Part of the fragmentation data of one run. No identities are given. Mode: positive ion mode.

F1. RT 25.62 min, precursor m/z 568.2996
++++ (above 50% of base peak): 100.046. +++ (20-50%): 408.236 101.047. ++ (5-20%): 561.858 474.248 459.852 454.804 454.283 452.796 441.778 435.886 432.840 417.284 415.833 395.885 377.803 365.832 360.861 343.119 342.876 172.939 139.069.

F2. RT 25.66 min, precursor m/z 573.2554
++++ (above 50% of base peak): 573.255. +++ (20-50%): 343.136. ++ (5-20%): 501.230 344.142. + (below 5%): 502.237 486.195 485.203 475.210 430.221 418.133 413.173 390.855 376.876 375.367 348.117 346.880 325.122 271.113 253.100 244.946 166.065 165.055.

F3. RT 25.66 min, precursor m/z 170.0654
++++ (above 50% of base peak): 105.030 102.952. +++ (20-50%): 122.930 112.968 101.952. ++ (5-20%): 132.101 112.997 103.071.

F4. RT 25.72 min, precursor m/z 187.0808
++++ (above 50% of base peak): 117.058 102.962 100.955. +++ (20-50%): 168.921 160.930 143.929 137.933 123.970 119.951 105.949 102.086. ++ (5-20%): 175.192 162.919 140.908 124.007 120.864 113.062 108.901 106.969.

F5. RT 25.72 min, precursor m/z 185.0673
++++ (above 50% of base peak): 100.958. +++ (20-50%): 104.957. ++ (5-20%): 178.955 160.931 140.952 130.062 113.968 104.933 103.063 102.951 102.092. + (below 5%): 137.857 137.830 114.976 101.881 101.087.

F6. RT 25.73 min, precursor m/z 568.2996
++++ (above 50% of base peak): 100.048. +++ (20-50%): 101.051. ++ (5-20%): 448.137 447.765 437.329 420.863 418.846 407.801 398.825 396.823 393.985 393.782 384.259 369.351 367.875 354.822 334.917 280.890 270.944 199.117 182.959 143.072.

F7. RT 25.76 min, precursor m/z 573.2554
++++ (above 50% of base peak): 573.254. +++ (20-50%): 343.138. ++ (5-20%): 501.234 344.139. + (below 5%): 517.222 504.229 502.244 485.219 456.806 455.838 449.334 447.915 438.811 422.875 415.844 413.172 400.363 389.164 382.854 345.149 325.124 271.114.

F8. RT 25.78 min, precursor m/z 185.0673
++++ (above 50% of base peak): 100.958. +++ (20-50%): 104.946 102.952. ++ (5-20%): 163.886 145.029 143.063 138.979 128.960 106.965 106.004 103.017 102.885 102.086 101.985 101.954 101.021 100.031. + (below 5%): 182.109.

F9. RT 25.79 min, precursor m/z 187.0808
++++ (above 50% of base peak): 128.959 120.940 100.960. +++ (20-50%): 181.903 179.925 147.957 142.931 104.940 102.948. ++ (5-20%): 164.937 160.919 137.100 127.939 108.970 102.994.

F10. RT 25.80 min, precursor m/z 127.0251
++++ (above 50% of base peak): 102.943. ++ (5-20%): 114.175 107.243 103.073.

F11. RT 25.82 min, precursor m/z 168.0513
++++ (above 50% of base peak): 102.958. +++ (20-50%): 108.968. ++ (5-20%): 131.897 104.955.

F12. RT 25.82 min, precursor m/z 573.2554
++++ (above 50% of base peak): 573.255. +++ (20-50%): 343.138. ++ (5-20%): 502.235 501.232. + (below 5%): 503.230 495.857 485.196 457.205 456.815 435.468 429.231 428.831 388.853 346.346 345.140 344.140 322.893 271.113 253.105 181.068 138.025 115.047.

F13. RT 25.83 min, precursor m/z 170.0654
++++ (above 50% of base peak): 130.961. +++ (20-50%): 102.956. ++ (5-20%): 157.908 103.960. + (below 5%): 124.165.

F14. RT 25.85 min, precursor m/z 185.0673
++++ (above 50% of base peak): 100.958. +++ (20-50%): 138.952 123.983. ++ (5-20%): 168.942 161.152 160.919 146.926 126.938 125.933 122.944 115.962 107.989 104.950 103.951 102.952 102.928 102.093 102.027 101.945 100.058. + (below 5%): 124.066 120.952.

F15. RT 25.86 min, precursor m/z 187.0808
++++ (above 50% of base peak): 100.956. +++ (20-50%): 164.934 142.932 116.972 112.959 103.954 102.955. ++ (5-20%): 176.871 166.912 145.935 144.947 134.960 104.933 102.997 101.000.

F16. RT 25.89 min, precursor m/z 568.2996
++++ (above 50% of base peak): 100.048. +++ (20-50%): 400.797. ++ (5-20%): 490.797 463.009 450.874 445.798 444.249 441.051 429.835 418.823 390.330 377.830 361.874 360.286 250.990 243.870 220.956 170.922 150.980 144.074 131.970 101.053.

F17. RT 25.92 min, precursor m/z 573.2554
++++ (above 50% of base peak): 573.254. +++ (20-50%): 343.138. ++ (5-20%): 502.226 501.236 344.143. + (below 5%): 508.877 503.229 495.267 486.208 485.207 464.826 464.290 443.281 436.087 414.188 383.273 272.113 271.115 253.099 205.084 181.051 154.064.

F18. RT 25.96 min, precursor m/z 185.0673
++++ (above 50% of base peak): 140.936 112.971 104.951 100.958. +++ (20-50%): 160.916 143.969 114.964 101.028. ++ (5-20%): 183.214 179.181 162.922 144.931 140.854 126.944 120.953 102.958.

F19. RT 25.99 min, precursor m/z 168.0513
++++ (above 50% of base peak): 106.035. +++ (20-50%): 160.918 128.064. ++ (5-20%): 129.965 125.027 124.957 111.959 104.053 103.091 102.952.

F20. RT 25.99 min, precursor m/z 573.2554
++++ (above 50% of base peak): 573.254. +++ (20-50%): 343.138. ++ (5-20%): 501.232. + (below 5%): 502.239 485.197 451.061 426.802 414.787 396.298 392.288 358.400 346.339 345.136 344.145 332.897 325.124 301.893 289.129 272.118 271.115 253.107 162.045.

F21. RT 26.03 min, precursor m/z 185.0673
++++ (above 50% of base peak): 102.940 100.956 100.931. +++ (20-50%): 122.971 104.959 104.011 103.012 102.087 101.958. ++ (5-20%): 158.203 137.923 129.092 123.070 122.935 120.947 109.962. + (below 5%): 176.802 174.171 170.953 101.077.

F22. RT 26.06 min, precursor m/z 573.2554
++++ (above 50% of base peak): 573.253. +++ (20-50%): 343.136. ++ (5-20%): 501.235. + (below 5%): 509.854 502.238 485.194 459.767 456.810 430.846 415.286 413.180 413.016 408.795 397.316 389.371 344.140 338.895 327.131 325.123 286.979 271.114 123.033.

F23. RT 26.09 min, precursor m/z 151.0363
++++ (above 50% of base peak): 132.079 100.956. +++ (20-50%): 129.959. ++ (5-20%): 145.916 124.959 120.970.

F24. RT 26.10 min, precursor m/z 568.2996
++++ (above 50% of base peak): 100.047. +++ (20-50%): 386.819. ++ (5-20%): 460.309 453.250 447.844 435.785 417.861 410.861 392.836 379.344 376.772 373.814 342.861 342.811 315.851 301.888 265.024 224.124 203.080 167.123 143.072 101.049.

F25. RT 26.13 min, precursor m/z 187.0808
++++ (above 50% of base peak): 133.100 111.941 100.964. +++ (20-50%): 160.924 160.895 142.930 130.901 128.942 113.987 102.970. ++ (5-20%): 173.921 157.196 143.983 131.975 113.137.

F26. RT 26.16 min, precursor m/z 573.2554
++++ (above 50% of base peak): 573.252. +++ (20-50%): 343.140. ++ (5-20%): 501.235 344.143. + (below 5%): 502.230 498.778 486.201 485.200 473.768 457.190 454.821 442.781 422.884 414.375 402.819 399.323 392.862 325.130 272.118 271.118 253.107 229.930.

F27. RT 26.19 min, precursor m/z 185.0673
++++ (above 50% of base peak): 100.959. +++ (20-50%): 140.939 105.034 104.960 102.952. ++ (5-20%): 165.905 132.911 130.069 127.952. + (below 5%): 149.951 144.919 101.078.

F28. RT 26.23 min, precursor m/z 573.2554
++++ (above 50% of base peak): 573.254. +++ (20-50%): 343.140. ++ (5-20%): 501.235 344.141 271.116. + (below 5%): 502.247 456.819 454.800 428.472 418.266 413.170 398.876 381.862 374.125 373.780 369.144 367.842 346.414 345.164 325.123 268.147 253.107.

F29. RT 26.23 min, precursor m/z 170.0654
++++ (above 50% of base peak): 124.958 102.955. ++ (5-20%): 160.069 154.140 152.923 124.997 100.862.

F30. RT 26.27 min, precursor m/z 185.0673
++++ (above 50% of base peak): 100.955. +++ (20-50%): 150.971 142.939 124.957 122.936. ++ (5-20%): 174.872 154.060 144.944 130.961 129.967 120.948 117.072 116.973 112.963 101.075 101.024. + (below 5%): 154.093 131.032 125.096 120.980.

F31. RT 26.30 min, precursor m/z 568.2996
++++ (above 50% of base peak): 100.047. +++ (20-50%): 539.758. ++ (5-20%): 551.267 516.834 446.875 437.815 424.356 415.773 410.745 403.835 394.832 376.867 361.883 358.833 354.966 332.900 310.918 299.885 254.096 226.051 123.025 101.046.

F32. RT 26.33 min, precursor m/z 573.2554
++++ (above 50% of base peak): 573.255. +++ (20-50%): 343.135. ++ (5-20%): 502.238 501.231 344.136 271.115. + (below 5%): 503.228 499.791 485.203 460.795 456.804 431.174 418.753 415.742 413.184 395.803 354.884 343.348 326.130 325.125 272.116 253.107.

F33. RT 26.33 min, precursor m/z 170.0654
++++ (above 50% of base peak): 108.966 102.958 100.952. +++ (20-50%): 128.057. ++ (5-20%): 151.976 144.987 138.886 130.121.

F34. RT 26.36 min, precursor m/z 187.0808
++++ (above 50% of base peak): 144.931 105.020 100.958. +++ (20-50%): 175.059 156.004 124.956 106.966 104.948 103.957. ++ (5-20%): 143.928 120.161 105.058.

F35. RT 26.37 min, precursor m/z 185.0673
++++ (above 50% of base peak): 122.956 100.956. +++ (20-50%): 142.931 141.931 116.987 102.089. ++ (5-20%): 163.917 140.945 131.072 117.017 115.047 109.970 102.978 102.942. + (below 5%): 132.932 123.039 120.033 112.914.

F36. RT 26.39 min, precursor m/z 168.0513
++++ (above 50% of base peak): 160.925 124.942 100.953. +++ (20-50%): 113.945 111.011 102.963. ++ (5-20%): 160.983 152.152 118.927.

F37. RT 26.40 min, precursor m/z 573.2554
++++ (above 50% of base peak): 573.255. +++ (20-50%): 343.139. ++ (5-20%): 501.232 344.137. + (below 5%): 502.230 485.207 476.771 456.803 452.235 436.875 435.335 418.314 411.066 403.841 391.832 380.836 374.834 345.154 325.116 289.129 271.117 122.986.

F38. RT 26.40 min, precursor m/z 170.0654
++++ (above 50% of base peak): 129.965. +++ (20-50%): 122.935 103.982 100.970. ++ (5-20%): 130.161 104.012.

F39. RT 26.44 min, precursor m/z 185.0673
++++ (above 50% of base peak): 172.887 100.959. +++ (20-50%): 129.013 120.955 118.913 102.946. ++ (5-20%): 167.089 154.884 144.923 141.934 133.016 132.975 129.053 128.963 126.971 110.940 108.968 103.059 101.969.

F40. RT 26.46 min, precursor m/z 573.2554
++++ (above 50% of base peak): 573.254. +++ (20-50%): 343.139. ++ (5-20%): 501.232 344.138. + (below 5%): 504.244 502.239 485.199 457.192 423.319 384.895 379.370 347.885 342.345 341.866 325.134 271.114 269.110 265.983 253.109 209.083 196.063 140.044.

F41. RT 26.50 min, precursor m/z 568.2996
++++ (above 50% of base peak): 100.048. +++ (20-50%): 447.775 418.768 143.074. ++ (5-20%): 507.821 494.772 493.987 492.815 447.927 443.790 438.797 408.823 374.917 368.876 366.317 339.820 319.327 316.382 235.076 185.037 108.987 100.012.

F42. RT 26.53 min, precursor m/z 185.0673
++++ (above 50% of base peak): 102.957 100.958. +++ (20-50%): 144.934 143.974 126.935 105.953 101.942. ++ (5-20%): 180.911 163.828 153.896 145.180 108.961 101.983.

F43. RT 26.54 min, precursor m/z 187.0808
++++ (above 50% of base peak): 100.957. +++ (20-50%): 160.918 124.958 105.030 104.956 103.955 100.026. ++ (5-20%): 181.076 158.103 143.132 133.080 128.953 128.080 113.906 102.955.

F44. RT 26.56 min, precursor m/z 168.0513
++++ (above 50% of base peak): 140.935 102.995. +++ (20-50%): 125.991 115.057 108.957 105.020. ++ (5-20%): 106.860.

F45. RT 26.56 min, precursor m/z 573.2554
++++ (above 50% of base peak): 573.255. +++ (20-50%): 343.135. ++ (5-20%): 502.235 501.228 271.115. + (below 5%): 486.218 485.208 478.777 441.848 429.219 413.166 394.775 393.352 358.916 349.359 344.139 334.859 325.129 316.877 253.110 127.951 100.041.

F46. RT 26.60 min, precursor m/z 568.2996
++++ (above 50% of base peak): 100.048. ++ (5-20%): 524.820 471.762 468.751 450.140 432.786 415.812 397.854 397.344 395.343 391.288 378.870 356.818 328.860 314.918 286.912 237.107 151.013 143.066 136.968 109.960 101.050.

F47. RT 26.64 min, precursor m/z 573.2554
++++ (above 50% of base peak): 573.253. +++ (20-50%): 343.135. ++ (5-20%): 501.230. + (below 5%): 502.241 485.196 455.817 431.809 406.328 390.798 390.302 387.838 386.842 362.854 356.900 345.141 344.142 325.122 292.854 271.121 269.940 253.106 143.021.

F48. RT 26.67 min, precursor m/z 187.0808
++++ (above 50% of base peak): 178.926 104.948 100.954. +++ (20-50%): 128.953 112.915 107.037 103.959 102.953. ++ (5-20%): 181.918 164.914 148.009 130.065 122.969 116.903 106.966 103.026 102.074. + (below 5%): 143.070.

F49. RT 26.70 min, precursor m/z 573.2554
++++ (above 50% of base peak): 573.254. +++ (20-50%): 501.235 343.136. ++ (5-20%): 271.116. + (below 5%): 514.793 503.233 502.221 486.210 485.194 457.794 457.201 438.820 421.775 401.475 394.882 394.830 379.160 349.307 344.142 325.124 289.127 219.111.

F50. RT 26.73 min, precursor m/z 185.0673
++++ (above 50% of base peak): 102.936 100.958. +++ (20-50%): 156.079 142.931 133.897 102.963. ++ (5-20%): 143.972 137.182 131.075 122.837 120.950 107.014.

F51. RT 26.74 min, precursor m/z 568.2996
++++ (above 50% of base peak): 100.049. ++ (5-20%): 462.823 422.261 421.843 420.348 418.927 409.809 402.849 398.296 397.795 386.322 385.906 384.831 372.841 372.758 365.868 364.838 359.278 345.888 301.026 253.093 204.963.

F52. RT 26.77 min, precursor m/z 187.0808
++++ (above 50% of base peak): 100.959. +++ (20-50%): 128.064 122.933 105.026. ++ (5-20%): 180.916 171.886 160.930 142.936 124.946 120.948 118.969 116.967 113.992 104.985 103.955. + (below 5%): 180.005 118.123 111.945 101.080.

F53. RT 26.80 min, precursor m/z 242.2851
++++ (above 50% of base peak): 100.112. ++ (5-20%): 142.159 120.952 101.117. + (below 5%): 143.161 128.143 112.969 110.961 100.956.

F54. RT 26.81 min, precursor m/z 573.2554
++++ (above 50% of base peak): 573.253. +++ (20-50%): 343.138. ++ (5-20%): 501.234 344.141 271.113. + (below 5%): 502.239 473.197 457.213 456.804 455.104 442.781 425.843 419.796 384.868 382.829 372.782 345.146 340.910 272.879 253.107 244.024 139.107.

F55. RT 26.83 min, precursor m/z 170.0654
++++ (above 50% of base peak): 160.927 130.955 129.068 110.959 109.074. +++ (20-50%): 130.991 129.967. ++ (5-20%): 166.078 162.873 161.998 156.081 155.120 146.819 133.021 129.111 128.839 118.046 100.960.

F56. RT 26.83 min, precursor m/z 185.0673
++++ (above 50% of base peak): 100.950. +++ (20-50%): 130.008 104.936. ++ (5-20%): 144.933 144.077 142.976 132.004 131.909 127.955 120.970 112.967 102.945 100.026. + (below 5%): 173.915 154.827 131.965 128.830 124.098 113.075 108.081 101.053 101.005.

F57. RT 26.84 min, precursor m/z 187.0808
++++ (above 50% of base peak): 128.965 120.961 106.002 100.960. +++ (20-50%): 124.907 102.952. ++ (5-20%): 176.800 169.829 152.935 130.953 123.159 123.121 104.951.

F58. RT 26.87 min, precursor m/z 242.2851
++++ (above 50% of base peak): 100.112. +++ (20-50%): 142.158. ++ (5-20%): 120.952 112.965 101.115. + (below 5%): 123.017 113.966 110.961 109.963 100.955 100.934.

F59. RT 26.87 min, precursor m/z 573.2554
++++ (above 50% of base peak): 573.254. +++ (20-50%): 343.137. ++ (5-20%): 501.232. + (below 5%): 502.238 486.211 485.197 456.802 438.832 437.778 429.199 407.349 400.307 395.786 381.334 370.298 362.852 344.143 325.126 271.111 269.936 253.104 226.084.

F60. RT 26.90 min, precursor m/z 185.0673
++++ (above 50% of base peak): 142.935 122.950 104.969 103.964. +++ (20-50%): 162.929 150.974 128.957 121.948 100.961. ++ (5-20%): 169.849 146.842 122.984 104.928 102.950.

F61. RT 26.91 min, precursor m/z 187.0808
++++ (above 50% of base peak): 113.006 108.962 103.952 100.956. +++ (20-50%): 144.956 130.955 120.936. ++ (5-20%): 163.136 161.915 157.207 145.177 142.930 140.847 132.968 126.985 114.148 107.917 102.950.

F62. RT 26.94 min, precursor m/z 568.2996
++++ (above 50% of base peak): 100.047. ++ (5-20%): 498.237 490.774 444.822 443.782 436.345 420.834 416.844 411.869 410.801 403.128 402.874 398.369 378.732 372.156 357.796 355.920 349.237 337.194 319.094 270.872 218.072.

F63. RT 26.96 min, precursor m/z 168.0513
++++ (above 50% of base peak): 162.915 129.971 100.955. +++ (20-50%): 132.903 123.037 122.936 105.968. ++ (5-20%): 164.211 150.105 120.041 102.949 101.952.

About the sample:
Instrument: 6530 QTOF/MS
Run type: blank
Dataset: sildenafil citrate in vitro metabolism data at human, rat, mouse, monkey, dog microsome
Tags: sildenafil, liver microsome, metabolite, metabolism
MassIVE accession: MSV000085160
